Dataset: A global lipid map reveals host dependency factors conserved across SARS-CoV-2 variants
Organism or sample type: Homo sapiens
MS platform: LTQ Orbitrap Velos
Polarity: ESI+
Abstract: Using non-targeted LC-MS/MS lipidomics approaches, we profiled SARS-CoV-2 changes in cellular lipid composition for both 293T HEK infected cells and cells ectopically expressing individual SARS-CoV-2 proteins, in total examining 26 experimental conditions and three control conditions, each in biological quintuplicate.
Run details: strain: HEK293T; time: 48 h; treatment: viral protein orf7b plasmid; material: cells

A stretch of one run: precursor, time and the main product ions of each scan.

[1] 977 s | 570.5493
* 496.520 -> 14
* 330.366 -> 1
* 328.311 -> 14
* 327.363 -> 3
* 310.335 -> 1
* 292.311 -> 1
* 283.253 -> 2
* 272.292 -> 100
* 254.286 -> 21
* 243.137 -> 1
* 225.173 -> 46
* 207.164 -> 4
* 195.036 -> 1
* 173.174 -> 1
* 172.186 -> 3
* 165.187 -> 1
* 163.189 -> 4
* 157.135 -> 2
* 153.190 -> 4
* 139.158 -> 2
* 137.126 -> 5
* 136.169 -> 1
* 135.104 -> 12
* 125.084 -> 2
* 123.052 -> 5
* 121.101 -> 4

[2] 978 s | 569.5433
* 569.544 -> 100
* 405.865 -> 5
* 378.986 -> 5
* 335.871 -> 5
* 331.279 -> 5
* 324.039 -> 6
* 319.303 -> 5
* 271.291 -> 12
* 246.057 -> 5
* 225.223 -> 11
* 219.772 -> 4
* 200.824 -> 5
* 166.065 -> 5
* 165.905 -> 5
* 162.916 -> 5
* 135.118 -> 5
* 125.132 -> 5
* 109.101 -> 4
* 97.979 -> 5
* 95.086 -> 14

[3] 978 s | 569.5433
* 551.928 -> 1
* 524.962 -> 2
* 496.773 -> 1
* 495.584 -> 12
* 383.451 -> 1
* 345.329 -> 1
* 299.342 -> 1
* 283.323 -> 2
* 272.150 -> 2
* 271.240 -> 100
* 263.287 -> 2
* 254.285 -> 1
* 253.268 -> 25
* 225.173 -> 53
* 223.219 -> 1
* 209.163 -> 2
* 207.179 -> 5
* 195.111 -> 1
* 187.180 -> 2
* 177.217 -> 3
* 173.210 -> 2
* 167.107 -> 2
* 163.105 -> 4
* 157.202 -> 5
* 154.133 -> 2
* 153.133 -> 3
* 151.148 -> 4
* 149.158 -> 11
* 139.083 -> 2
* 137.093 -> 6
* 136.085 -> 2
* 135.143 -> 11
* 129.081 -> 2
* 125.137 -> 3
* 123.054 -> 5
* 121.052 -> 6

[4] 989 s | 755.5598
* 692.240 -> 2
* 680.732 -> 1
* 646.756 -> 2
* 575.516 -> 1
* 570.550 -> 37
* 562.288 -> 2
* 546.349 -> 2
* 517.188 -> 2
* 443.240 -> 2
* 436.535 -> 2
* 405.722 -> 1
* 392.153 -> 2
* 359.331 -> 3
* 340.204 -> 2
* 327.150 -> 1
* 275.877 -> 1
* 272.299 -> 2
* 225.223 -> 5
* 185.078 -> 15
* 184.074 -> 100
* 181.862 -> 2
* 166.085 -> 2
* 140.168 -> 1
* 128.901 -> 1
* 123.925 -> 1
* 123.117 -> 1
* 114.113 -> 2
* 103.032 -> 1
* 95.086 -> 3

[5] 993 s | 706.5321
* 186.079 -> 12
* 185.078 -> 27
* 184.074 -> 100
* 125.000 -> 1

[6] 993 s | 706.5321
* 186.029 -> 13
* 185.045 -> 31
* 184.047 -> 100

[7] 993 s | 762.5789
* 740.614 -> 4
* 633.538 -> 4
* 621.491 -> 12
* 579.489 -> 8
* 506.787 -> 4
* 353.778 -> 4
* 337.277 -> 8
* 261.148 -> 4
* 228.807 -> 4
* 213.986 -> 4
* 184.074 -> 100
* 173.954 -> 4
* 150.054 -> 4
* 129.111 -> 3
* 110.920 -> 3
* 102.139 -> 3

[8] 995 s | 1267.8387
* 1236.039 -> 23
* 1235.008 -> 11
* 1211.879 -> 100
* 1210.749 -> 24
* 1209.652 -> 15
* 1199.588 -> 5
* 1193.539 -> 36
* 1191.862 -> 79
* 1153.877 -> 10
* 1135.841 -> 32
* 1100.226 -> 9
* 1097.509 -> 4
* 1095.829 -> 47
* 1051.972 -> 41
* 1019.572 -> 42
* 1017.782 -> 11
* 983.631 -> 2
* 947.765 -> 15
* 931.198 -> 14
* 927.434 -> 7
* 788.727 -> 10
* 763.640 -> 19
* 737.926 -> 16
* 727.532 -> 32
* 726.763 -> 3
* 725.648 -> 17
* 723.641 -> 26
* 639.038 -> 5
* 629.183 -> 5
* 622.363 -> 3

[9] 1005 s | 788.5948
* 771.765 -> 8
* 770.761 -> 27
* 769.612 -> 2
* 753.828 -> 2
* 746.468 -> 2
* 745.600 -> 4
* 742.500 -> 3
* 732.703 -> 2
* 730.604 -> 100
* 729.581 -> 32
* 728.620 -> 22
* 714.906 -> 3
* 706.641 -> 2
* 699.949 -> 2
* 696.694 -> 3
* 647.584 -> 29
* 629.615 -> 4
* 626.504 -> 2
* 610.726 -> 5
* 609.677 -> 2
* 604.414 -> 2
* 603.584 -> 44
* 602.905 -> 9
* 601.703 -> 7
* 589.680 -> 5
* 577.579 -> 4
* 547.779 -> 2
* 533.516 -> 2
* 476.482 -> 4
* 455.350 -> 2
* 454.416 -> 4
* 401.332 -> 4
* 375.709 -> 9
* 372.163 -> 3
* 245.195 -> 2
* 184.089 -> 25

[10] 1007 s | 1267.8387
* 1209.857 -> 35
* 1209.112 -> 11
* 1206.928 -> 12
* 1153.707 -> 25
* 1097.851 -> 100
* 1097.193 -> 82
* 1095.256 -> 10
* 1041.425 -> 83
* 985.927 -> 19
* 985.045 -> 19
* 929.517 -> 6
* 819.624 -> 6
* 799.401 -> 14
* 776.716 -> 14
* 752.346 -> 17
* 749.404 -> 17
* 648.375 -> 13
* 637.490 -> 5
* 622.054 -> 9
* 293.162 -> 9

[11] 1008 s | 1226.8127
* 1154.761 -> 2
* 1153.748 -> 100
* 1152.987 -> 38
* 1152.117 -> 3
* 1151.496 -> 2
* 1098.461 -> 3
* 1097.711 -> 73
* 1097.105 -> 25
* 1096.319 -> 6
* 1095.425 -> 1
* 1079.820 -> 1
* 1042.371 -> 1
* 1041.512 -> 40
* 1040.322 -> 3
* 1023.647 -> 1
* 985.480 -> 10
* 984.090 -> 1
* 931.653 -> 7
* 929.528 -> 2
* 899.694 -> 3
* 875.580 -> 2
* 749.377 -> 1
* 731.551 -> 2
* 527.396 -> 1

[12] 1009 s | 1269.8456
* 1251.902 -> 8
* 1225.451 -> 7
* 1210.422 -> 38
* 1177.450 -> 13
* 1154.379 -> 17
* 1152.184 -> 4
* 1107.442 -> 17
* 1099.902 -> 19
* 1098.884 -> 84
* 1097.683 -> 30
* 1080.730 -> 10
* 1042.698 -> 80
* 1041.522 -> 51
* 1039.848 -> 7
* 1006.502 -> 8
* 999.967 -> 7
* 986.739 -> 100
* 985.909 -> 23
* 984.856 -> 23
* 948.884 -> 8
* 933.715 -> 5
* 933.046 -> 18
* 931.851 -> 17
* 930.388 -> 14
* 900.759 -> 14
* 877.510 -> 26
* 876.903 -> 23
* 819.699 -> 17
* 803.566 -> 21
* 787.604 -> 15
* 753.718 -> 8
* 731.416 -> 5
* 649.427 -> 13
* 563.290 -> 11
* 387.336 -> 15
* 293.222 -> 8

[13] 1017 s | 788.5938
* 756.462 -> 7
* 679.064 -> 7
* 537.893 -> 6
* 461.565 -> 6
* 330.835 -> 6
* 272.977 -> 6
* 259.945 -> 6
* 185.195 -> 5
* 184.074 -> 100
* 130.138 -> 6
* 98.998 -> 5

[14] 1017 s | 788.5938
* 771.658 -> 7
* 770.640 -> 13
* 753.587 -> 2
* 745.693 -> 5
* 737.930 -> 2
* 730.585 -> 100
* 729.475 -> 32
* 727.677 -> 2
* 712.817 -> 1
* 706.461 -> 6
* 702.490 -> 2
* 676.508 -> 2
* 665.893 -> 2
* 664.855 -> 2
* 647.565 -> 20
* 645.821 -> 3
* 644.686 -> 2
* 617.626 -> 2
* 615.718 -> 1
* 605.656 -> 3
* 603.637 -> 40
* 602.577 -> 5
* 601.461 -> 3
* 589.701 -> 2
* 577.557 -> 9
* 547.354 -> 1
* 506.467 -> 2
* 504.194 -> 3
* 478.359 -> 2
* 462.277 -> 2
* 450.462 -> 2
* 437.266 -> 4
* 419.253 -> 2
* 412.326 -> 2
* 368.340 -> 2
* 184.007 -> 21

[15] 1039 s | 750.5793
* 733.680 -> 2
* 732.521 -> 7
* 706.748 -> 1
* 692.509 -> 100
* 691.562 -> 10
* 690.667 -> 5
* 670.819 -> 1
* 652.731 -> 3
* 617.467 -> 2
* 609.474 -> 55
* 594.507 -> 2
* 588.641 -> 1
* 578.748 -> 4
* 577.575 -> 4
* 565.719 -> 5
* 553.625 -> 1
* 551.343 -> 1
* 546.283 -> 1
* 545.291 -> 2
* 528.424 -> 2
* 498.199 -> 5
* 496.434 -> 4
* 482.418 -> 1
* 445.461 -> 5
* 439.349 -> 4
* 438.534 -> 3
* 359.395 -> 1
* 324.200 -> 1
* 309.173 -> 1
* 297.289 -> 2
* 237.202 -> 2
* 211.175 -> 2
* 184.780 -> 1
* 184.110 -> 10

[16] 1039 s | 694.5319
* 694.533 -> 1
* 186.079 -> 13
* 185.078 -> 28
* 184.094 -> 2
* 184.074 -> 100
* 184.043 -> 2
* 125.000 -> 1

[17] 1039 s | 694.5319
* 186.015 -> 14
* 185.017 -> 29
* 184.002 -> 100

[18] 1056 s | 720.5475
* 720.548 -> 13
* 186.079 -> 12
* 185.078 -> 27
* 184.074 -> 100
* 184.054 -> 2
* 184.045 -> 1

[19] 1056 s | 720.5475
* 702.682 -> 1
* 596.513 -> 4
* 186.055 -> 12
* 185.030 -> 28
* 184.023 -> 100

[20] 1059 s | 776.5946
* 759.755 -> 5
* 758.829 -> 10
* 757.812 -> 2
* 749.557 -> 1
* 744.738 -> 1
* 740.710 -> 3
* 733.580 -> 16
* 718.659 -> 43
* 717.416 -> 25
* 689.532 -> 2
* 680.046 -> 2
* 635.617 -> 10
* 614.637 -> 1
* 603.614 -> 19
* 596.568 -> 2
* 593.556 -> 2
* 591.565 -> 67
* 577.553 -> 100
* 550.486 -> 5
* 534.529 -> 2
* 524.362 -> 4
* 523.442 -> 1
* 521.384 -> 4
* 495.330 -> 3
* 492.541 -> 1
* 463.299 -> 13
* 456.003 -> 1
* 455.283 -> 7
* 437.315 -> 14
* 436.485 -> 2
* 430.056 -> 1
* 429.452 -> 12
* 420.484 -> 1
* 327.349 -> 2
* 200.974 -> 5
* 184.057 -> 24

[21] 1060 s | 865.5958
* 856.355 -> 2
* 848.663 -> 3
* 847.649 -> 3
* 835.495 -> 4
* 819.749 -> 4
* 808.391 -> 1
* 807.652 -> 5
* 806.637 -> 4
* 805.648 -> 2
* 792.394 -> 2
* 783.744 -> 4
* 780.725 -> 16
* 779.995 -> 3
* 754.943 -> 2
* 752.787 -> 3
* 748.565 -> 2
* 740.599 -> 2
* 696.631 -> 1
* 680.657 -> 100
* 679.884 -> 16
* 678.428 -> 2
* 640.724 -> 2
* 583.375 -> 1
* 579.605 -> 1
* 552.208 -> 2
* 544.588 -> 1
* 518.569 -> 3
* 476.499 -> 2
* 346.157 -> 1
* 328.239 -> 2

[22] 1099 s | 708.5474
* 186.079 -> 11
* 185.078 -> 26
* 184.103 -> 1
* 184.074 -> 100
* 125.000 -> 1

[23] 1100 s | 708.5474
* 186.044 -> 12
* 185.029 -> 28
* 184.013 -> 100

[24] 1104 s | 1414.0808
* 1355.050 -> 7
* 891.632 -> 5
* 890.634 -> 6
* 889.552 -> 2
* 831.590 -> 1
* 830.492 -> 1
* 792.823 -> 1
* 722.549 -> 8
* 721.566 -> 14
* 720.583 -> 8
* 708.526 -> 59
* 707.555 -> 100
* 706.555 -> 57
* 705.941 -> 5

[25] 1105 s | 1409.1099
* 1350.251 -> 1
* 889.641 -> 100
* 888.992 -> 24
* 887.572 -> 3
* 886.526 -> 2
* 830.477 -> 1
* 809.675 -> 2
* 720.511 -> 11
* 717.603 -> 3
* 706.475 -> 92
* 704.639 -> 2
* 703.539 -> 74
* 702.166 -> 1
* 685.552 -> 2

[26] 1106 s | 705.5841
* 683.716 -> 1
* 669.480 -> 1
* 596.697 -> 1
* 360.352 -> 1
* 324.040 -> 1
* 323.371 -> 1
* 308.673 -> 1
* 226.949 -> 1
* 193.069 -> 1
* 186.078 -> 13
* 185.078 -> 29
* 184.074 -> 100
* 125.001 -> 2
* 104.109 -> 1
* 98.962 -> 1

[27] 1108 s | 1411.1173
* 891.586 -> 68
* 890.552 -> 100
* 889.481 -> 41
* 888.022 -> 2
* 886.724 -> 1
* 830.550 -> 1
* 793.346 -> 1
* 722.649 -> 4
* 721.697 -> 6
* 720.602 -> 6
* 719.579 -> 2
* 718.624 -> 3
* 708.529 -> 35
* 707.559 -> 85
* 706.562 -> 49
* 705.585 -> 29
* 704.578 -> 54
* 703.634 -> 25
* 702.608 -> 3
* 687.620 -> 2
* 686.664 -> 2
* 685.599 -> 1

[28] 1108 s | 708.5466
* 186.079 -> 12
* 185.078 -> 27
* 184.098 -> 1
* 184.074 -> 100
* 184.048 -> 2
* 184.044 -> 2
* 125.000 -> 1

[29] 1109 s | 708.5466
* 186.098 -> 13
* 185.013 -> 28
* 184.034 -> 100

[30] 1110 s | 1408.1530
* 1390.480 -> 1
* 1349.314 -> 1
* 889.489 -> 1
* 888.736 -> 50
* 887.708 -> 77
* 886.685 -> 46
* 885.355 -> 4
* 808.725 -> 4
* 718.729 -> 4
* 717.709 -> 2
* 705.654 -> 49
* 704.644 -> 100
* 703.560 -> 54
* 686.582 -> 4
* 368.227 -> 1

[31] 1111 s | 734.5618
* 186.036 -> 12
* 185.043 -> 31
* 184.042 -> 100

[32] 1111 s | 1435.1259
* 916.355 -> 2
* 915.629 -> 100
* 914.039 -> 3
* 886.653 -> 1
* 856.677 -> 1
* 835.864 -> 2
* 746.722 -> 8
* 732.584 -> 84
* 729.691 -> 3
* 728.622 -> 4
* 717.713 -> 3
* 703.578 -> 56
* 685.619 -> 2

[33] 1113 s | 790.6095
* 773.607 -> 2
* 754.561 -> 2
* 747.536 -> 2
* 746.617 -> 2
* 732.551 -> 55
* 731.555 -> 7
* 730.641 -> 6
* 668.594 -> 1
* 649.495 -> 100
* 628.563 -> 9
* 612.706 -> 5
* 610.540 -> 33
* 605.631 -> 36
* 604.932 -> 9
* 603.616 -> 5
* 598.604 -> 2
* 591.626 -> 5
* 578.678 -> 1
* 526.352 -> 2
* 525.330 -> 1
* 524.420 -> 4
* 506.392 -> 1
* 490.333 -> 1
* 450.250 -> 1
* 361.212 -> 2
* 264.182 -> 1
* 262.253 -> 19
* 184.008 -> 51

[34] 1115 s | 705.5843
* 186.079 -> 13
* 185.078 -> 29
* 184.074 -> 100
* 184.054 -> 2
* 125.000 -> 2
* 104.108 -> 1

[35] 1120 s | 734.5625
* 498.553 -> 1
* 186.099 -> 14
* 185.087 -> 30
* 184.097 -> 100

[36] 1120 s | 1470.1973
* 1411.245 -> 2
* 921.811 -> 2
* 916.665 -> 2
* 915.677 -> 100
* 915.041 -> 20
* 856.661 -> 2
* 835.739 -> 2
* 817.680 -> 1
* 752.689 -> 3
* 746.566 -> 10
* 738.706 -> 62
* 738.086 -> 13
* 736.835 -> 3
* 735.651 -> 2
* 734.740 -> 2
* 733.521 -> 2
* 732.609 -> 86
* 731.914 -> 8
* 720.744 -> 3

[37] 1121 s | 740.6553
* 722.622 -> 17
* 721.539 -> 3
* 681.505 -> 1
* 599.555 -> 6
* 186.006 -> 11
* 185.008 -> 24
* 184.005 -> 100

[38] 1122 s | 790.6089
* 732.614 -> 100
* 649.615 -> 22
* 617.676 -> 4
* 605.726 -> 13
* 604.665 -> 4
* 591.588 -> 2
* 524.443 -> 7
* 506.391 -> 3
* 184.037 -> 70
* 166.192 -> 2

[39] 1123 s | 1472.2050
* 1454.326 -> 2
* 1413.251 -> 2
* 1105.658 -> 1
* 923.831 -> 1
* 922.800 -> 1
* 918.731 -> 3
* 917.662 -> 75
* 916.690 -> 100
* 915.699 -> 50
* 914.340 -> 4
* 857.809 -> 2
* 836.841 -> 3
* 754.732 -> 1
* 753.758 -> 3
* 752.638 -> 2
* 748.693 -> 4
* 747.644 -> 8
* 746.660 -> 9
* 740.775 -> 33
* 739.714 -> 64
* 738.777 -> 29
* 738.122 -> 6
* 735.445 -> 2
* 734.622 -> 44
* 733.606 -> 86
* 732.620 -> 56
* 721.826 -> 2
* 720.802 -> 1

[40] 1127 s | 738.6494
* 721.731 -> 16
* 720.865 -> 2
* 185.071 -> 14
* 184.078 -> 100
